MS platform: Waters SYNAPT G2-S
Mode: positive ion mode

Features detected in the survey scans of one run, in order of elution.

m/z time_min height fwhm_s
820.551 10.89 1.6e3 40
821.547 10.89 1.4e3 20
814.518 10.89 8.7e2 32
805.489 10.89 7.7e2 52
800.614 10.89 7.0e2 68
171.150 10.97 1.0e3 126
779.470 10.97 7.7e2 28
261.110 10.97 4.9e2 53
784.477 10.97 4.7e2 52
816.575 11.03 3.1e3 17
839.558 11.03 2.9e3 40
823.564 11.03 9.5e2 52
763.517 11.03 9.1e2 45
826.485 11.03 4.6e2 35
816.559 11.11 2.0e3 20
815.564 11.11 1.7e3 28
820.541 11.11 1.6e3 40
796.578 11.11 1.4e3 20
837.543 11.11 1.4e3 37
797.540 11.11 1.4e3 40
815.542 11.11 1.1e3 76
774.556 11.11 1.1e3 32
798.563 11.11 1.1e3 37
842.540 11.11 9.8e2 20
179.064 11.11 8.2e2 82
778.493 11.11 7.9e2 33
778.469 11.11 7.2e2 100
756.541 11.11 5.1e2 48
811.510 11.11 5.1e2 32
148.087 11.11 4.6e2 100
763.503 11.17 3.1e3 37
784.488 11.17 2.1e3 17
793.549 11.17 1.9e3 28
229.141 11.17 1.6e3 72
217.105 11.17 1.2e3 85
796.559 11.17 1.1e3 23
123.092 11.17 7.4e2 117
746.605 11.17 6.3e2 76
138.103 11.17 5.4e2 77
375.214 11.17 5.4e2 113
257.135 11.17 5.2e2 50
361.146 11.17 4.2e2 61
800.455 11.17 4.0e2 32
836.548 11.22 1.1e3 45
215.125 11.22 8.2e2 88
770.565 11.22 6.2e2 65
317.121 11.22 5.2e2 93
754.484 11.22 4.9e2 45
162.103 11.22 4.3e2 88
360.242 11.22 4.0e2 57
811.527 11.22 3.8e2 45
664.433 11.30 3.2e3 12
659.393 11.30 2.0e3 28
146.981 11.30 7.1e2 96
842.583 11.30 5.7e2 60
137.107 11.30 4.8e2 108
814.536 11.36 3.3e3 40
774.592 11.36 2.0e3 32
738.501 11.36 1.5e3 45
822.532 11.36 1.4e3 28
784.520 11.36 1.1e3 25
273.167 11.36 1.0e3 45
125.083 11.36 1.0e3 48
279.093 11.36 1.0e3 65
434.805 11.36 1.0e3 28
174.128 11.36 8.7e2 97
171.099 11.36 6.9e2 101
213.110 11.36 5.0e2 28
800.516 11.44 2.7e3 20
822.561 11.44 2.6e3 25
816.488 11.44 1.3e3 28
421.797 11.44 9.0e2 48
844.548 11.44 8.6e2 23
173.079 11.44 8.5e2 63
720.547 11.44 8.2e2 23
199.181 11.44 7.7e2 145
799.518 11.44 4.1e2 33
716.519 11.50 3.1e3 100
810.537 11.50 2.1e3 28
382.316 11.50 8.4e2 85
786.581 11.50 8.3e2 23
822.599 11.50 8.1e2 28
821.589 11.50 8.1e2 60
752.520 11.50 6.1e2 16
841.571 11.50 6.1e2 68
836.560 11.50 3.9e2 48
651.523 11.50 3.7e2 40
818.606 11.50 3.7e2 20
770.589 11.50 3.3e2 23
798.597 11.58 1.7e3 45
743.541 11.58 1.5e3 76
815.531 11.58 1.3e3 28
810.502 11.58 8.8e2 52
643.415 11.58 6.1e2 20
821.574 11.58 5.8e2 33
652.539 11.58 5.5e2 36
840.581 11.58 5.4e2 20
133.064 11.58 4.4e2 53
192.140 11.58 3.6e2 28
774.513 11.64 1.2e3 43
